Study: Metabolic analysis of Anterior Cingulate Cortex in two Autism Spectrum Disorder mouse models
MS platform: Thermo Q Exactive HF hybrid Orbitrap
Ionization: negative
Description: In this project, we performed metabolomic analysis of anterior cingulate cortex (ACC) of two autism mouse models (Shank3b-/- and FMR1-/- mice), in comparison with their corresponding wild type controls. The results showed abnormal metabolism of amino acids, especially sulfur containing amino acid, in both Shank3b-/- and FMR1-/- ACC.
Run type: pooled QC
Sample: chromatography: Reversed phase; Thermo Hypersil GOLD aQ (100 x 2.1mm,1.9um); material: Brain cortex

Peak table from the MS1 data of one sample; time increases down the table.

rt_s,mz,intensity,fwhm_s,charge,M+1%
959,931.5191,2.0e5,12,1,58
959,835.4991,1.8e5,6,-,-
959,923.4730,1.6e5,26,-,-
959,842.4669,1.2e5,8,-,-
959,865.5767,1.0e5,5,-,-
959,636.4221,9.5e4,26,-,-
959,784.3327,7.8e4,17,-,-
959,985.4783,7.1e4,17,-,-
960,934.4579,2.7e5,18,1,67
960,826.4902,1.5e5,19,1,56
960,938.4859,1.3e5,21,1,34
960,907.5319,9.3e4,27,-,-
960,887.6132,8.8e4,21,-,-
960,621.3036,4.6e4,9,-,-
961,880.5041,2.5e5,39,-,-
961,611.4293,1.3e5,52,-,-
961,905.4874,6.2e4,14,-,-
961,834.4094,5.3e4,7,-,-
961,835.9625,5.3e4,5,-,-
961,795.5058,4.5e4,5,-,-
961,741.3247,4.1e4,11,-,-
962,754.5044,5.8e4,17,-,-
963,591.4133,2.1e5,37,-,-
963,1003.5568,1.7e5,33,-,-
963,725.4170,1.4e5,10,-,-
963,551.4029,8.4e4,47,-,-
963,742.3920,7.7e4,23,-,-
963,596.4113,6.9e4,17,-,-
963,849.3827,5.7e4,8,-,-
963,928.9724,5.3e4,13,-,-
963,576.5009,5.1e4,4,-,-
964,713.3783,2.5e5,39,-,-
964,724.4224,1.6e5,29,-,-
964,766.3246,1.0e5,86,-,-
964,757.3894,1.0e5,34,-,-
964,848.5093,9.2e4,22,1,60
964,914.6199,7.8e4,9,-,-
964,969.5890,6.1e4,17,-,-
964,758.4982,5.6e4,9,-,-
965,701.3657,2.7e5,46,-,-
